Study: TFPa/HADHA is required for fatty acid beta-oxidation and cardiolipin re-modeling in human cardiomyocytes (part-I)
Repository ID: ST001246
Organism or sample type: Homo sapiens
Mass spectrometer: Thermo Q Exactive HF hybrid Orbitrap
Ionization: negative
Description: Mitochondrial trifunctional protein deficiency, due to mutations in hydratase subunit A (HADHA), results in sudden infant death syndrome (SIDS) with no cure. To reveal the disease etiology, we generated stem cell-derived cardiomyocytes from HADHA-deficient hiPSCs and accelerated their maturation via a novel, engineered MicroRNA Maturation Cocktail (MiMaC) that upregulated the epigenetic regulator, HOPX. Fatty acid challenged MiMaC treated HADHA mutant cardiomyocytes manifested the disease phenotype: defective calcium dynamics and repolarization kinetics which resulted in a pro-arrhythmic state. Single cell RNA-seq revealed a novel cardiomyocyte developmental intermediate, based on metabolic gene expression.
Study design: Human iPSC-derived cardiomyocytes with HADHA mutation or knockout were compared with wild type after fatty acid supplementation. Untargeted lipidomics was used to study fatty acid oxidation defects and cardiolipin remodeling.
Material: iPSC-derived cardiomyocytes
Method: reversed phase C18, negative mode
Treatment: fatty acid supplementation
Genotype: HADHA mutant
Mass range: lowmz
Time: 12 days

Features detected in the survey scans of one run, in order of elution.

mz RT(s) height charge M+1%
854.592 327 1.7e6 1 55
792.555 328 1.8e7 1 48
690.509 328 2.6e6 1 40
596.526 329 6.2e7 1 41
844.608 329 3.2e7 1 52
582.511 329 1.9e7 1 38
830.593 329 5.1e6 1 49
572.482 329 4.5e6 1 34
536.505 329 4.1e6 1 35
599.501 329 2.8e6 1 39
716.524 332 2.5e7 1 44
165.040 332 1.2e6 - -
737.533 333 1.6e6 - -
816.577 334 2.8e6 1 45
622.542 335 7.4e6 1 41
608.527 335 2.4e6 1 44
100.932 335 1.7e6 - -
842.592 335 1.2e6 1 60
766.540 335 1.5e8 1 48
191.635 335 1.6e6 2 14
625.517 335 1.6e6 1 42
158.974 336 2.6e6 - -
742.541 337 2.8e7 1 46
792.556 337 5.7e6 1 49
776.583 337 1.8e6 1 49
802.598 341 4.1e6 1 49
100.932 341 1.9e6 - -
750.545 341 7.8e7 1 49
774.545 341 4.3e6 1 51
724.530 342 1.1e7 1 45
778.599 342 2.0e6 1 53
598.542 342 1.5e6 1 48
852.613 343 1.4e6 1 49
870.624 344 4.7e6 1 51
776.561 345 1.6e7 1 51
804.614 346 5.5e6 1 50
790.598 346 1.5e6 1 46
674.514 347 3.6e6 1 48
596.527 349 2.2e7 1 41
610.542 350 3.1e7 1 41
613.516 350 1.2e7 1 40
586.498 350 7.5e6 1 40
792.556 350 2.5e6 1 52
158.974 350 2.3e6 1 4
100.932 350 2.1e6 - -
550.520 350 2.1e6 1 41
584.526 350 1.5e6 1 42
710.504 350 1.3e6 1 59
700.530 350 4.1e7 1 44
768.556 352 6.2e6 1 46
100.932 352 1.8e6 - -
187.636 353 1.6e6 2 13
750.545 353 1.5e8 1 49
776.561 354 1.0e7 1 55
726.545 355 1.5e7 1 42
817.645 355 3.5e6 1 49
870.624 355 1.2e6 1 49
820.609 358 1.0e7 1 49
806.593 358 2.8e6 1 50
869.677 360 1.6e6 1 57
846.624 362 1.9e7 1 52
794.572 362 1.7e7 1 53
832.609 362 4.0e6 1 48
768.556 363 2.8e7 1 48
239.059 364 1.4e6 - -
872.640 365 2.1e6 1 53
675.521 366 6.3e6 1 44
718.540 366 9.9e6 1 43
661.506 366 3.4e6 1 38
776.561 367 3.2e6 1 53
687.521 369 2.6e6 1 46
624.558 369 5.1e7 1 43
610.542 369 3.2e7 1 43
752.561 369 2.5e7 1 48
627.532 369 9.5e6 1 40
600.513 369 6.5e6 1 34
701.537 369 4.5e6 1 47
564.536 369 3.3e6 1 43
724.520 369 1.6e6 1 50
625.506 369 1.4e6 1 40
744.556 370 3.5e7 1 47
100.932 370 1.9e6 - -
608.563 372 4.0e6 1 48
770.572 372 3.8e6 - -
594.547 372 2.4e6 1 42
651.521 374 4.7e6 1 44
637.506 374 2.5e6 1 44
771.575 374 1.6e6 1 24
650.574 375 1.5e6 1 41
636.558 375 1.5e6 1 35
100.932 377 2.0e6 - -
677.537 378 3.2e6 1 44
491.360 378 3.1e6 1 32
663.521 378 2.2e6 1 44
449.313 378 1.5e6 1 32
778.577 380 4.0e7 1 49
752.561 380 7.6e6 1 46
100.932 380 1.8e6 - -
806.630 383 1.3e6 1 45
529.463 385 1.2e6 1 36
100.932 385 2.1e6 - -
702.545 386 6.1e6 1 48
781.596 386 1.4e6 1 29
728.561 388 2.1e7 1 44
100.932 389 1.6e6 - -
796.587 392 8.5e6 1 49
804.592 392 1.5e6 1 45
871.692 394 1.9e7 1 55
857.677 394 5.8e6 1 56
754.577 394 5.5e6 1 50
659.526 394 2.6e6 1 43
704.559 394 1.6e6 1 30
645.510 394 1.4e6 1 38
845.676 395 8.1e6 1 51
703.552 395 1.9e6 - -
239.059 395 1.3e6 - -
689.537 395 1.2e6 1 51
831.661 396 2.3e6 1 56
685.542 396 1.5e6 1 52
529.463 398 3.1e7 1 38
627.521 402 5.4e6 1 44
613.505 402 1.8e6 1 42
100.932 402 2.6e6 - -
100.932 404 3.0e6 - -
639.521 405 5.8e6 1 42
629.492 405 1.4e6 1 39
653.537 405 1.7e7 1 43
772.587 405 2.4e6 1 44
679.508 405 2.4e6 1 45
127.000 405 1.3e6 - -
703.553 406 1.7e7 1 49
689.537 406 8.5e6 1 46
610.578 408 2.2e6 1 41
844.644 408 1.8e6 - -
780.592 408 1.9e7 1 48
596.563 408 1.5e6 1 46
871.661 408 1.4e6 1 45
652.589 410 8.6e6 1 43
638.573 410 7.0e6 1 44
679.552 410 6.6e6 1 48
665.537 410 3.8e6 1 44
655.564 410 3.8e6 1 38
628.545 410 2.2e6 - -
868.690 410 1.8e6 1 63
845.648 410 1.6e6 1 57
842.674 410 1.2e6 1 50
100.932 411 2.5e6 - -
636.594 412 2.4e6 1 42
622.578 412 2.1e6 1 45
704.621 415 5.2e6 1 46
690.605 415 3.9e6 1 46
707.596 415 3.6e6 1 50
680.578 415 3.5e6 - -
681.580 415 3.1e6 1 55
527.447 415 2.0e6 1 43
678.605 416 1.8e6 1 42
782.608 416 1.6e6 1 39
654.561 416 1.6e6 - -
664.589 416 1.3e6 1 49
100.932 419 2.8e6 - -
158.974 423 4.8e6 1 3
100.932 423 3.3e6 - -
367.244 423 1.3e6 1 23
705.569 424 1.7e6 1 48
127.000 424 1.3e6 - -
756.592 425 4.4e6 1 44
100.932 427 3.0e6 - -
127.000 428 1.4e6 - -
100.932 429 3.1e6 - -
127.000 429 1.5e6 - -
873.708 434 7.2e6 1 55
731.584 434 1.2e6 1 41
859.692 434 3.2e6 1 56
705.569 436 1.9e6 1 52
691.553 436 1.3e6 1 47
367.244 438 1.3e6 - -
631.508 441 7.0e6 1 41
506.378 441 1.3e6 - -
655.553 441 5.0e7 1 42
641.537 441 1.8e7 1 43
505.375 442 3.7e6 - -
463.328 442 1.9e6 1 33
100.932 443 4.1e6 - -
491.360 443 2.4e6 1 37
449.313 443 1.3e6 1 33
667.553 444 1.7e6 - -
682.570 444 1.7e6 1 30
681.568 445 4.4e6 - -
806.598 448 1.8e6 - -
706.636 448 2.8e7 1 48
692.621 448 2.2e7 1 48
682.593 448 9.2e6 1 69
709.611 448 8.2e6 1 46
646.614 448 2.3e6 1 49
666.605 449 7.7e6 1 45
870.705 449 1.2e6 1 60
680.621 450 8.8e6 1 51
656.577 451 3.9e6 1 45
690.642 452 1.5e6 1 51
676.626 452 1.3e6 1 48
650.610 452 1.4e6 1 48
664.626 453 1.8e6 1 43
100.932 453 3.2e6 - -
100.932 460 3.9e6 - -
100.932 463 3.8e6 - -
127.000 463 2.2e6 - -
100.932 467 3.6e6 - -
367.244 475 2.1e6 1 20
127.000 476 2.4e6 - -
158.974 476 6.0e6 - -
100.932 476 3.9e6 - -
358.151 479 1.4e6 - -
283.264 479 1.6e7 1 19
100.932 479 4.5e6 - -
127.000 479 3.0e6 1 4
463.328 479 2.8e6 1 35
506.378 479 2.0e6 - -
683.584 479 2.1e8 1 45
669.568 479 6.1e7 1 45
202.987 479 1.2e6 - -
170.900 479 1.2e6 2 10
170.896 480 2.2e6 2 11
659.540 480 2.3e7 1 41
505.375 480 5.3e6 - -
127.000 480 2.9e6 - -
686.558 480 2.2e6 - -
146.965 482 2.2e6 - -
100.932 483 4.3e6 - -
367.244 483 1.2e6 1 23
100.932 484 2.7e6 - -
710.472 486 1.5e6 2 87
684.610 486 1.8e6 1 52
708.652 488 2.7e7 1 50
694.636 488 1.7e7 1 46
711.627 488 1.6e6 - -
648.629 488 1.4e6 1 51
723.480 490 1.3e7 2 90
692.657 490 3.0e6 1 49
678.641 490 1.4e6 1 47
100.932 492 1.8e6 - -
491.360 494 4.0e6 - -
344.135 494 1.3e6 1 21
736.488 496 1.8e6 2 85
127.000 501 2.5e6 - -
100.932 501 3.6e6 - -
367.244 501 1.6e6 1 20
100.932 505 2.6e6 - -
724.488 510 6.7e6 2 98
737.997 513 1.4e6 2 49
697.600 515 1.5e6 1 49
737.496 515 1.4e6 1 50
711.616 515 2.7e6 1 44
100.932 521 3.9e6 - -
127.000 522 2.7e6 - -
863.694 529 1.5e6 1 71
725.496 530 2.4e6 2 96
449.313 530 1.6e6 - -
127.000 535 2.8e6 - -
127.000 539 3.1e6 - -
367.244 540 2.2e6 - -
127.000 542 3.0e6 - -
100.932 548 3.0e6 - -
146.965 555 2.5e6 - -
115.919 563 1.4e6 - -
100.932 568 4.9e6 - -
127.000 569 3.6e6 - -
127.000 573 3.8e6 - -
158.975 581 7.1e6 - -
127.000 581 4.2e6 - -
112.984 582 1.3e6 - -
112.984 588 1.2e6 - -
127.000 589 4.1e6 - -
112.984 589 1.2e6 - -
127.000 591 4.3e6 - -
127.000 594 4.3e6 - -
100.932 594 4.0e6 - -
146.965 594 3.6e6 - -
127.000 598 4.3e6 - -
112.984 599 1.3e6 - -
100.932 601 3.4e6 - -
112.984 603 1.3e6 - -
100.932 608 3.9e6 - -
112.984 613 1.6e6 - -
127.000 614 5.1e6 - -
127.000 617 5.3e6 - -
100.932 617 3.6e6 - -
127.000 619 6.0e6 - -
112.984 621 1.9e6 - -
100.932 624 2.7e6 - -
217.003 624 2.6e6 - -
112.984 624 1.6e6 - -
358.151 625 1.4e6 - -
100.932 627 3.6e6 - -
100.932 629 3.9e6 - -
464.331 629 1.5e6 - -
112.985 630 1.5e6 - -
112.984 631 1.6e6 - -
127.000 633 5.3e6 - -
127.000 635 5.0e6 - -
100.932 635 3.8e6 - -
146.965 635 3.2e6 - -
112.984 636 1.6e6 - -
127.000 640 7.7e6 - -
112.984 642 2.6e6 1 3
202.987 642 1.7e6 - -
127.000 642 7.4e6 1 4
230.049 642 3.8e6 1 7
378.276 643 3.5e6 1 11
100.932 649 3.5e6 - -
127.000 651 5.4e6 - -
100.932 651 4.5e6 - -
127.000 655 4.9e6 - -
146.965 657 3.4e6 - -
127.000 660 4.8e6 - -
100.932 660 4.8e6 - -
112.984 663 1.7e6 - -
127.000 664 5.5e6 - -
127.000 665 6.7e6 - -
112.984 665 2.2e6 - -
112.984 670 1.5e6 - -
127.000 671 5.3e6 - -
112.984 672 1.5e6 - -
146.965 675 3.1e6 - -
158.974 683 1.1e7 1 3
100.932 683 7.4e6 - -
127.000 683 4.8e6 - -
491.360 683 2.8e6 - -
367.244 683 2.7e6 - -
115.919 683 1.7e6 - -
159.975 683 1.2e6 - -
112.984 685 1.4e6 - -
112.984 687 1.6e6 - -
391.289 687 3.9e7 1 23
505.375 687 8.5e6 1 35
463.328 687 4.1e6 - -
112.984 690 1.5e6 - -
115.919 690 1.5e6 - -
112.984 693 2.0e6 - -
377.273 694 1.6e7 - -
127.000 695 7.2e6 - -
244.064 695 5.9e6 1 6
230.049 695 3.1e6 1 7
184.043 695 2.6e6 1 8
112.984 695 2.1e6 - -
112.984 698 2.0e6 - -
115.919 701 1.5e6 - -
127.000 702 5.0e6 - -
112.984 705 1.3e6 - -
146.965 705 3.4e6 - -
115.919 705 1.7e6 - -
491.360 711 2.4e6 - -
159.975 715 1.2e6 1 14
115.919 715 1.9e6 - -
367.244 720 3.3e6 1 20
139.006 720 1.6e6 - -
159.975 720 1.3e6 - -
101.932 720 1.2e6 - -
115.919 722 2.0e6 - -
101.932 730 1.2e6 - -
139.006 732 2.0e6 - -
115.919 732 2.3e6 - -
159.975 732 1.5e6 - -
139.006 733 1.9e6 - -
127.000 733 1.6e6 - -
146.965 736 3.1e6 - -
101.932 737 1.3e6 - -
159.975 740 1.7e6 - -
1025.965 740 4.0e6 1 77
139.006 742 2.5e6 - -
115.919 743 2.5e6 - -
100.932 747 1.0e7 - -
159.975 748 1.9e6 - -
139.006 749 2.7e6 - -
284.268 749 1.7e6 - -
293.176 749 1.4e6 - -
116.927 749 1.2e6 - -
100.932 750 1.1e7 - -
101.932 751 2.1e6 - -
283.264 752 8.7e6 - -
255.233 752 7.3e6 1 18
433.335 756 7.5e6 1 28
115.919 756 6.0e6 - -
159.975 756 4.4e6 - -
127.000 757 1.5e6 - -
288.031 758 5.9e6 1 13
116.927 758 2.5e6 - -
200.858 758 1.2e6 - -
115.919 759 6.9e6 - -
156.980 759 2.2e6 - -
243.953 759 2.0e6 - -
134.893 759 1.3e6 - -
159.975 759 4.4e6 1 10
158.974 760 4.0e7 1 3
101.932 760 3.7e6 1 7
258.901 760 1.2e6 - -
100.932 760 2.8e7 - -
419.320 760 1.6e6 1 27
287.994 761 3.9e6 1 13
244.065 761 3.2e6 1 7
184.043 762 1.6e6 1 10
